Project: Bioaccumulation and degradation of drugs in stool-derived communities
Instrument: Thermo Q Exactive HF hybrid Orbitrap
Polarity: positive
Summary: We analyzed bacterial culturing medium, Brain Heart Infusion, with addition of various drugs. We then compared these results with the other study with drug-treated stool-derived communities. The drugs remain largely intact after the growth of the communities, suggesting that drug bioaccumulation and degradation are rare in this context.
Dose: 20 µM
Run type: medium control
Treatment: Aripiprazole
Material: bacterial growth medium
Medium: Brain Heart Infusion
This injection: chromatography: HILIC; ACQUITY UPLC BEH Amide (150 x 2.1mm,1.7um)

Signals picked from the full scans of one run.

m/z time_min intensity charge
178.946 0.56 1.8e7 -
261.123 0.56 1.3e7 1
252.123 0.57 5.7e6 1
79.022 0.57 3.7e9 1
178.090 0.58 5.0e6 -
256.960 0.60 6.4e7 1
80.021 0.60 5.4e7 1
63.998 0.60 3.0e7 -
144.988 0.60 2.6e7 -
79.022 0.60 5.6e9 1
80.025 0.60 1.5e8 -
158.035 0.60 1.4e7 -
101.003 0.60 5.4e6 -
157.035 0.61 8.7e8 1
79.022 0.61 5.3e9 1
258.955 0.61 4.9e6 -
79.034 0.64 3.7e7 -
61.011 0.64 2.2e7 -
80.028 0.64 7.9e6 -
79.009 0.65 2.4e7 -
154.086 0.65 4.9e6 -
123.055 0.65 9.0e7 1
120.048 0.66 1.3e7 -
183.113 0.66 6.0e6 1
79.022 0.68 3.7e9 1
110.060 0.68 3.2e7 1
236.963 0.69 4.8e6 -
261.123 0.70 2.6e7 1
199.108 0.70 1.0e7 1
167.082 0.70 6.7e6 -
79.009 0.70 1.3e7 -
218.139 0.70 6.9e6 1
169.097 0.70 6.7e6 1
126.055 0.71 9.5e6 -
79.022 0.73 1.1e9 -
146.081 0.74 2.6e7 1
155.082 0.74 8.2e6 1
86.060 0.74 3.4e7 1
80.021 0.75 6.5e6 -
193.170 0.76 7.9e6 1
98.060 0.78 7.1e6 -
80.025 0.79 8.4e6 -
169.076 0.79 4.8e6 -
110.020 0.80 5.2e6 -
182.985 0.80 2.9e7 1
179.154 0.80 1.4e7 1
314.208 0.80 1.2e7 1
182.129 0.80 6.5e6 -
140.071 0.81 9.7e6 1
141.959 0.81 8.7e6 1
80.025 0.81 5.5e6 -
213.139 0.82 7.1e6 1
185.097 0.82 4.9e6 1
151.123 0.83 7.1e6 -
165.139 0.84 2.3e7 -
191.154 0.85 8.3e6 1
79.022 0.85 1.6e8 -
293.113 0.85 7.0e6 -
124.087 0.86 6.4e6 -
199.123 0.87 9.6e6 1
185.092 0.87 7.6e6 1
157.097 0.87 6.3e6 1
250.116 0.88 6.2e6 1
298.097 0.91 8.6e7 1
228.134 0.91 6.7e7 1
211.108 0.91 1.4e7 1
151.123 0.91 3.3e7 1
213.123 0.91 5.8e6 -
79.022 0.92 8.2e7 -
88.112 0.93 5.0e6 -
124.087 0.94 7.1e6 -
243.134 0.95 1.0e7 1
262.119 0.95 5.9e6 1
185.107 0.95 1.1e7 1
61.040 0.95 5.7e6 -
186.076 0.96 6.0e6 1
220.118 0.98 6.1e7 1
242.100 0.98 6.9e6 1
183.092 0.99 5.6e6 -
199.108 1.01 3.8e7 1
124.087 1.01 7.9e6 -
242.150 1.02 7.2e7 1
132.102 1.02 2.3e7 1
411.260 1.02 2.0e7 1
225.123 1.02 1.4e7 1
264.132 1.02 1.2e7 1
330.203 1.02 9.8e6 -
86.097 1.02 6.3e6 -
175.108 1.03 1.2e7 1
185.092 1.04 1.2e7 1
124.039 1.05 3.3e7 1
427.255 1.05 6.0e6 1
88.112 1.05 5.4e6 -
448.156 1.08 2.9e8 1
79.022 1.08 5.7e7 -
452.149 1.08 2.7e7 1
214.119 1.08 1.2e7 1
124.087 1.08 7.8e6 -
79.022 1.10 4.6e7 -
227.103 1.10 3.3e7 1
102.128 1.10 1.0e7 -
209.092 1.10 6.7e6 1
140.082 1.12 7.1e6 1
195.149 1.14 6.5e6 1
150.078 1.14 6.4e6 1
195.077 1.15 2.1e7 -
88.113 1.15 5.7e6 -
229.118 1.15 4.9e6 1
170.081 1.17 1.9e7 1
226.119 1.17 1.5e7 1
178.134 1.17 1.1e7 1
74.097 1.17 5.9e6 -
171.076 1.17 5.4e6 1
212.103 1.18 5.6e7 1
181.097 1.18 6.8e6 -
79.022 1.18 4.9e7 -
123.092 1.18 6.8e6 -
184.108 1.20 8.9e6 1
245.096 1.22 5.0e7 1
137.107 1.22 4.1e7 1
149.107 1.22 9.8e6 1
88.113 1.22 6.2e6 1
290.153 1.22 5.7e6 1
88.113 1.26 6.6e6 -
124.087 1.27 9.6e6 -
276.134 1.28 4.0e7 1
228.134 1.29 7.6e6 1
86.060 1.29 9.7e6 1
147.076 1.29 9.1e6 1
206.102 1.30 1.4e7 1
124.087 1.34 9.8e6 -
183.113 1.34 7.7e6 1
74.097 1.34 5.5e6 -
79.022 1.36 3.2e7 -
123.092 1.37 3.2e7 1
135.092 1.40 8.8e6 -
118.086 1.40 8.3e6 -
427.255 1.40 6.8e6 1
167.118 1.40 6.1e6 -
227.103 1.40 2.7e7 1
234.085 1.42 5.3e6 1
158.081 1.42 3.1e7 1
79.022 1.42 2.8e7 -
132.102 1.44 1.4e7 -
212.103 1.46 6.7e7 1
118.086 1.46 6.2e6 -
74.097 1.46 5.8e6 -
184.064 1.55 3.9e7 1
245.096 1.55 3.9e7 1
196.170 1.55 2.0e7 1
88.112 1.55 1.4e7 -
79.022 1.59 2.7e7 -
226.119 1.59 1.5e7 1
124.087 1.59 1.2e7 1
109.076 1.59 2.0e7 1
88.112 1.59 1.7e7 1
102.128 1.62 8.8e6 -
328.187 1.62 9.1e6 1
136.062 1.64 4.1e8 1
243.134 1.64 6.0e7 1
378.189 1.65 1.2e7 1
485.261 1.65 9.6e6 1
194.165 1.65 8.3e6 -
153.102 1.65 7.9e6 1
137.059 1.66 6.9e6 1
105.070 1.67 2.9e7 1
122.097 1.68 2.3e7 1
137.065 1.68 1.9e7 -
272.100 1.68 1.5e7 1
74.097 1.68 7.0e6 -
219.080 1.69 1.6e7 1
137.046 1.71 1.9e8 1
404.143 1.72 3.9e7 1
102.128 1.72 1.4e7 -
206.102 1.72 1.4e7 1
124.087 1.72 1.1e7 -
74.097 1.72 7.1e6 -
164.082 1.72 3.1e7 1
200.103 1.72 1.0e7 1
67.025 1.72 5.9e6 -
268.104 1.73 5.0e8 1
250.105 1.73 1.1e7 1
269.102 1.73 5.3e6 -
223.144 1.74 6.1e6 1
60.045 1.74 4.8e6 -
95.061 1.74 1.6e7 1
183.076 1.74 6.2e6 -
84.081 1.74 4.9e6 -
114.066 1.75 1.3e9 1
79.022 1.75 2.0e7 -
227.125 1.76 3.0e8 1
115.070 1.76 6.1e7 1
115.063 1.76 1.5e7 -
129.102 1.77 1.4e7 1
117.085 1.77 8.2e6 -
228.122 1.77 7.5e6 -
99.092 1.77 6.5e6 -
86.097 1.78 1.1e7 1
102.128 1.79 1.5e7 -
104.127 1.79 1.1e7 -
